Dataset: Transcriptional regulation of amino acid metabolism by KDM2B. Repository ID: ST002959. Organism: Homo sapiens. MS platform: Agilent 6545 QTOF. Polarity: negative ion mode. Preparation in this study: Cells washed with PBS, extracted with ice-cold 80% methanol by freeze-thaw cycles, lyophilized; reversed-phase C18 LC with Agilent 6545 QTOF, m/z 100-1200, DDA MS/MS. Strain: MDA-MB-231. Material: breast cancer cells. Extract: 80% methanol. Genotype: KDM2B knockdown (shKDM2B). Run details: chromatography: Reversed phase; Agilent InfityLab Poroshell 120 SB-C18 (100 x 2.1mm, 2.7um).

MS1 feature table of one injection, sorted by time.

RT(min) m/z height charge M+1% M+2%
14.96 679.022 6.7e4 - - -
14.96 565.113 6.2e4 1 57 -
14.96 507.027 5.8e4 - - -
14.96 639.029 4.8e4 - - -
14.96 345.228 4.6e4 - - -
14.97 287.122 2.9e5 - - -
14.97 681.017 4.4e4 - - -
14.97 627.026 4.3e4 - - -
14.98 540.992 6.9e4 - - -
14.98 160.975 5.0e4 - - -
14.98 621.018 4.4e4 - - -
14.99 679.060 5.5e4 - - -
15.00 465.018 7.1e4 - - -
15.00 162.981 5.8e4 - - -
15.00 353.005 4.9e4 - - -
15.00 591.009 4.9e4 - - -
15.01 527.014 6.9e4 - - -
15.01 477.018 6.1e4 - - -
15.02 193.030 1.1e5 - - -
15.02 415.002 4.6e4 - - -
15.04 499.020 6.1e4 - - -
15.05 313.239 3.9e5 - - -
15.05 547.002 7.9e4 - - -
15.05 531.007 7.4e4 - - -
15.05 315.182 6.4e4 - - -
15.05 173.027 1.3e5 - - -
15.06 287.223 1.1e5 - - -
15.06 241.181 9.5e4 - - -
15.06 418.996 4.8e4 - - -
15.07 683.033 8.3e4 - - -
15.07 509.023 5.2e4 - - -
15.08 743.035 5.9e4 - - -
15.08 273.207 5.6e4 - - -
15.08 161.044 5.5e4 - - -
15.08 381.019 5.5e4 - - -
15.08 470.989 5.2e4 - - -
15.09 281.045 1.3e5 - - -
15.09 475.001 6.1e4 - - -
15.09 593.026 4.8e4 - - -
15.10 647.055 6.9e4 - - -
15.10 503.015 5.9e4 - - -
15.10 539.015 5.2e4 - - -
15.10 591.007 5.1e4 - - -
15.10 765.036 4.5e4 - - -
15.11 119.031 2.7e5 - - -
15.11 345.169 1.2e5 1 22 -
15.11 465.018 7.5e4 - - -
15.11 603.007 6.4e4 - - -
15.11 747.045 5.5e4 - - -
15.11 589.012 4.9e4 - - -
15.11 391.289 4.4e4 - - -
15.12 729.018 6.2e4 - - -
15.12 643.042 4.5e4 - - -
15.13 697.050 8.0e4 - - -
15.13 466.995 6.2e4 - - -
15.13 729.056 6.0e4 - - -
15.13 657.017 4.9e4 - - -
15.15 285.126 2.6e5 1 14 -
15.15 483.109 2.0e5 1 28 -
15.15 313.079 6.7e4 - - -
15.16 343.213 3.1e5 1 22 -
15.16 314.242 8.4e4 - - -
15.16 681.017 4.4e4 - - -
15.17 243.196 3.8e5 1 14 -
15.17 571.021 5.6e4 - - -
15.17 479.015 5.1e4 - - -
15.18 178.017 1.7e5 - - -
15.18 701.023 8.9e4 - - -
15.18 471.008 8.0e4 - - -
15.18 695.035 6.0e4 - - -
15.18 284.223 5.7e4 - - -
15.18 625.010 5.0e4 - - -
15.19 247.028 1.6e5 - - -
15.19 637.012 1.1e5 - - -
15.19 538.117 1.0e5 - - -
15.19 715.041 8.4e4 - - -
15.19 615.048 7.5e4 - - -
15.19 249.153 7.2e4 - - -
15.19 679.021 6.6e4 - - -
15.19 353.180 6.4e4 - - -
15.19 501.036 6.1e4 - - -
15.19 488.999 6.0e4 - - -
15.19 541.012 5.9e4 - - -
15.19 478.995 4.8e4 - - -
15.19 775.041 4.7e4 - - -
15.19 257.005 4.4e4 - - -
15.20 638.157 2.9e5 2 75 -
15.20 179.014 2.3e5 - - -
15.20 851.212 1.7e5 1 61 19
15.20 765.310 8.7e4 1 60 -
15.20 163.039 8.2e4 - - -
15.20 553.130 6.9e4 - - -
15.20 244.985 6.3e4 - - -
15.20 537.120 5.4e4 - - -
15.20 335.014 5.2e4 - - -
15.20 331.249 4.9e4 - - -
15.20 146.011 4.5e4 - - -
15.21 539.114 1.3e5 1 32 -
15.21 381.107 1.2e5 1 39 -
15.21 525.030 1.1e5 1 44 57
15.21 202.018 8.4e4 - - -
15.21 502.996 6.1e4 - - -
15.21 333.080 5.9e4 - - -
15.21 677.044 5.7e4 - - -
15.21 371.015 4.9e4 - - -
15.21 266.017 4.4e4 - - -
15.21 488.100 4.4e4 - - -
15.22 447.085 4.0e5 1 27 -
15.22 517.129 1.5e5 1 30 -
15.22 469.110 1.3e5 1 30 22
15.22 565.049 7.0e4 - - -
15.22 719.013 5.6e4 - - -
15.22 184.983 5.6e4 - - -
15.22 459.008 5.2e4 - - -
15.22 269.212 4.6e4 - - -
15.22 552.134 4.6e4 - - -
15.23 595.021 7.5e4 - - -
15.23 623.015 4.3e4 - - -
15.23 318.068 9.7e4 - - -
15.23 733.029 8.2e4 - - -
15.23 535.020 5.7e4 - - -
15.23 687.005 5.5e4 - - -
15.23 761.024 5.4e4 - - -
15.23 385.011 4.7e4 - - -
15.23 497.124 4.6e4 - - -
15.23 713.023 4.4e4 - - -
15.24 315.254 1.6e5 - - -
15.24 531.028 6.4e4 - - -
15.24 591.009 5.8e4 - - -
15.24 557.006 5.0e4 - - -
15.24 365.024 4.6e4 - - -
15.24 645.016 4.6e4 - - -
15.25 230.054 1.3e5 - - -
15.25 729.017 5.6e4 - - -
15.25 593.003 5.0e4 - - -
15.25 627.027 4.7e4 - - -
15.25 334.996 4.5e4 - - -
15.26 595.002 5.3e4 - - -
15.26 132.013 5.1e4 - - -
15.26 533.006 5.1e4 - - -
15.27 515.014 6.9e4 - - -
15.27 351.185 6.0e4 - - -
15.27 521.004 5.6e4 - - -
15.27 671.035 5.0e4 - - -
15.27 283.001 4.5e4 - - -
15.27 673.031 4.4e4 - - -
15.28 311.223 1.4e5 1 24 -
15.28 227.165 8.6e4 - - -
15.28 547.002 7.7e4 - - -
15.28 579.028 7.4e4 - - -
15.28 241.181 7.3e4 - - -
15.28 703.303 7.1e4 1 40 -
15.28 545.024 6.6e4 1 35 -
15.28 497.024 6.4e4 - - -
15.28 655.000 6.3e4 - - -
15.28 295.060 5.6e4 - - -
15.28 502.995 5.2e4 - - -
15.28 411.009 5.0e4 - - -
15.28 639.028 5.0e4 - - -
15.29 617.400 1.5e5 1 38 -
15.29 283.191 1.4e5 - - -
15.29 243.160 5.8e4 - - -
15.29 617.004 5.7e4 - - -
15.29 333.018 5.6e4 - - -
15.29 539.015 5.3e4 - - -
15.30 540.992 5.8e4 - - -
15.30 571.000 5.4e4 - - -
15.30 476.998 5.2e4 - - -
15.31 531.008 7.8e4 - - -
15.31 613.009 6.1e4 - - -
15.31 657.017 4.6e4 - - -
15.31 434.990 4.5e4 - - -
15.31 403.021 4.4e4 - - -
15.32 247.170 7.8e4 - - -
15.32 751.018 4.6e4 - - -
15.33 395.014 4.3e4 - - -
15.35 327.218 6.9e4 - - -
15.35 547.021 5.5e4 - - -
15.36 498.291 2.2e5 1 28 -
15.36 595.022 4.7e4 - - -
15.36 553.012 4.7e4 - - -
15.36 622.995 4.6e4 - - -
15.37 563.014 5.6e4 - - -
15.37 765.036 5.4e4 - - -
15.38 409.108 2.0e5 1 33 -
15.38 533.005 5.0e4 - - -
15.38 451.038 4.9e4 - - -
15.38 459.009 4.4e4 - - -
15.39 187.042 7.3e4 - - -
15.39 525.017 5.1e4 - - -
15.39 479.014 4.3e4 - - -
15.40 615.008 7.0e4 - - -
15.40 493.012 5.4e4 - - -
15.40 571.022 5.2e4 - - -
15.40 541.012 4.6e4 - - -
15.40 667.022 4.5e4 - - -
15.40 385.011 4.3e4 - - -
15.41 407.187 9.5e4 - - -
15.41 363.088 5.5e4 - - -
15.41 501.000 5.5e4 - - -
15.41 495.008 5.1e4 - - -
15.41 447.028 5.0e4 - - -
15.42 269.131 3.3e5 1 16 -
15.42 341.195 2.3e5 1 22 -
15.43 257.176 6.2e4 - - -
15.43 559.021 5.1e4 - - -
15.44 649.011 5.3e4 - - -
15.45 399.028 9.1e4 - - -
15.45 403.002 4.3e4 - - -
15.47 243.196 5.3e4 - - -
15.47 697.011 4.5e4 - - -
15.47 448.307 1.8e5 1 30 -
15.47 188.039 1.6e5 - - -
15.47 589.012 5.0e4 - - -
15.47 430.265 4.9e4 - - -
15.49 267.160 2.7e5 1 16 -
15.49 257.132 1.5e5 - - -
15.49 287.223 7.1e4 - - -
15.49 389.254 6.0e4 - - -
15.49 629.025 4.8e4 - - -
15.49 509.024 4.5e4 - - -
15.49 579.008 4.5e4 - - -
15.49 475.001 5.1e4 - - -
15.51 316.254 8.5e4 - - -
15.51 207.836 6.6e4 - - -
15.52 317.251 3.2e5 - - -
15.52 415.248 6.1e4 - - -
15.52 559.002 5.0e4 - - -
15.53 305.187 1.8e5 1 22 -
15.53 495.146 7.8e4 1 35 -
15.53 262.182 6.2e4 - - -
15.53 381.019 5.3e4 - - -
15.53 527.014 5.1e4 - - -
15.53 332.245 5.0e4 - - -
15.53 467.014 4.9e4 - - -
15.53 414.253 4.7e4 - - -
15.54 453.287 2.6e5 1 26 -
15.54 459.101 1.3e5 1 36 -
15.54 355.195 1.1e5 1 25 -
15.54 445.225 4.8e4 - - -
15.54 458.990 4.5e4 - - -
15.54 621.017 4.4e4 - - -
15.55 453.099 3.0e5 1 28 -
15.55 301.238 2.6e5 1 22 -
15.55 361.108 8.0e4 - - -
15.57 205.839 6.5e4 - - -
15.57 201.801 5.1e4 - - -
15.58 215.165 8.6e4 - - -
15.58 128.996 5.0e4 - - -
15.59 241.181 7.8e4 - - -
15.59 173.045 7.7e4 - - -
15.59 547.021 5.7e4 - - -
15.59 193.857 5.5e4 - - -
15.59 593.025 4.7e4 - - -
15.60 247.058 1.2e5 - - -
15.60 401.163 1.2e5 - - -
15.60 323.220 1.1e5 - - -
15.60 318.254 5.8e4 - - -
15.60 565.012 5.0e4 - - -
15.60 161.044 4.8e4 - - -
15.61 407.188 8.9e4 - - -
15.62 361.257 6.7e4 - - -
15.62 343.213 5.4e4 - - -
15.62 498.290 5.4e4 - - -
15.62 210.064 4.9e4 - - -
15.62 581.024 4.7e4 - - -
15.63 467.114 5.8e4 - - -
15.63 314.025 5.8e4 - - -
15.63 615.047 4.3e4 - - -
15.64 409.094 1.6e5 1 27 -
15.64 431.075 5.3e4 - - -
15.65 425.258 3.9e5 - - -
15.65 251.969 7.3e4 - - -
15.66 315.254 1.7e5 - - -
15.68 234.186 5.2e4 - - -
15.69 537.112 3.8e5 1 38 29
15.69 341.164 3.5e5 1 19 38
15.69 351.193 3.3e5 1 21 -
15.69 426.262 8.7e4 - - -
15.69 357.228 5.5e4 - - -
15.69 160.975 4.9e4 - - -
15.69 451.002 4.6e4 - - -
15.70 369.301 2.8e5 1 26 -
15.70 313.239 1.9e5 1 25 -
15.73 287.223 3.5e5 1 17 -
15.73 505.131 2.3e5 1 39 -
15.73 157.015 9.0e4 - - -
15.73 333.018 5.9e4 - - -
15.73 815.032 4.7e4 - - -
15.75 335.073 4.3e4 - - -
15.77 248.024 4.2e5 - - -
15.77 257.212 2.0e5 1 18 -
15.78 467.114 6.0e4 - - -
15.78 593.005 4.5e4 - - -
15.80 459.065 4.1e5 1 24 27
15.80 543.009 4.5e4 - - -
15.81 234.045 3.4e5 - - -
15.82 229.181 4.3e5 1 16 -
15.82 191.034 3.2e5 - - -
15.82 264.037 2.3e5 - - -
15.82 265.033 1.7e5 - - -
15.82 118.035 1.3e5 - - -
15.82 294.064 8.5e4 - - -
15.82 581.005 5.0e4 - - -
15.83 251.054 1.5e5 - - -
15.83 331.046 5.2e4 - - -
15.85 548.999 4.6e4 - - -
15.85 500.999 4.3e4 - - -
15.86 470.087 3.6e5 1 27 -
15.87 343.213 7.1e4 - - -
15.87 293.179 6.6e4 - - -
15.89 249.021 4.2e5 - - -
15.89 291.160 3.4e5 1 19 -
15.89 273.127 1.2e5 - - -
15.91 321.057 1.7e5 - - -
15.91 467.114 8.5e4 1 36 -
15.91 357.175 4.3e4 - - -
15.92 319.064 2.1e5 - - -
15.94 241.181 2.3e5 - - -
15.94 333.081 5.3e4 - - -
15.95 165.037 1.2e5 - - -
15.95 207.046 1.2e5 - - -
15.96 162.042 6.2e4 - - -
15.97 131.012 2.7e5 - - -
15.98 315.254 3.6e5 1 19 -
15.98 320.061 2.8e5 - - -
15.98 329.234 1.3e5 1 20 -
15.98 252.967 6.4e4 - - -
16.00 469.284 1.4e5 1 25 -
16.01 144.032 6.1e4 - - -
16.01 337.200 5.2e4 - - -
16.01 529.129 1.3e5 - - -
16.01 393.250 4.7e4 - - -
16.02 327.218 7.1e4 - - -
16.03 437.140 8.7e4 1 31 -
16.04 291.160 3.3e5 1 20 -
16.06 293.069 5.6e4 - - -
16.07 545.125 2.7e5 1 35 -
16.07 257.212 5.7e4 - - -
16.07 451.038 4.4e4 - - -
16.08 297.244 1.4e5 - - -
16.08 530.133 5.5e4 - - -
16.09 447.027 5.0e4 - - -
16.10 447.314 4.4e4 - - -
16.11 311.223 1.0e5 1 20 -
16.11 412.249 6.7e4 - - -
16.11 273.629 5.2e4 - - -
16.11 333.018 5.1e4 - - -
16.11 545.418 4.7e4 - - -
16.12 283.191 5.2e4 - - -
16.14 133.011 8.6e4 - - -
16.15 333.080 4.9e4 - - -
16.17 158.011 3.1e5 - - -
16.17 189.035 1.6e5 - - -
16.17 182.896 4.4e4 - - -
16.19 176.022 3.9e5 - - -
16.19 246.186 4.3e4 - - -
16.20 130.016 2.1e5 - - -
16.20 317.187 1.7e5 1 15 -
16.20 381.113 1.2e5 1 30 -
16.20 255.196 9.9e4 - - -
16.20 371.244 9.8e4 1 20 -
16.20 229.181 7.8e4 - - -
16.20 467.114 6.0e4 1 37 -
16.20 161.044 5.2e4 - - -
16.20 164.041 6.8e4 - - -
16.20 333.019 5.9e4 - - -
16.20 451.002 4.6e4 - - -
16.22 535.096 2.5e5 1 35 25
16.22 291.160 1.1e5 1 21 -
16.22 543.146 4.4e4 - - -
16.22 409.109 1.2e5 1 29 -
16.24 235.041 2.9e5 - - -
16.24 287.223 2.0e5 1 18 -
16.25 301.238 5.8e4 - - -
16.26 415.318 3.1e5 1 23 -
16.26 473.104 2.1e5 1 29 -
16.26 313.239 1.2e5 1 17 -
16.26 257.212 4.8e4 - - -
16.28 546.119 1.3e5 1 40 -
16.28 353.306 9.6e4 - - -
16.29 447.334 9.5e4 - - -
16.29 333.081 5.5e4 - - -
16.30 190.037 2.5e5 - - -
16.30 513.310 5.2e4 - - -
16.31 290.070 1.5e5 - - -
16.31 447.027 4.5e4 - - -
16.32 289.073 9.9e4 - - -
16.32 315.218 7.6e4 - - -
16.32 277.192 6.0e4 - - -
16.33 163.039 8.5e4 - - -
16.34 255.233 5.9e4 - - -
16.35 512.300 1.0e5 - - -
16.36 451.039 4.7e4 - - -
16.37 245.066 1.0e5 - - -
16.38 274.061 1.6e5 - - -
16.38 333.135 1.0e5 - - -
16.39 305.176 7.2e4 - - -
16.41 278.051 7.6e4 - - -
16.42 307.159 1.3e5 - - -
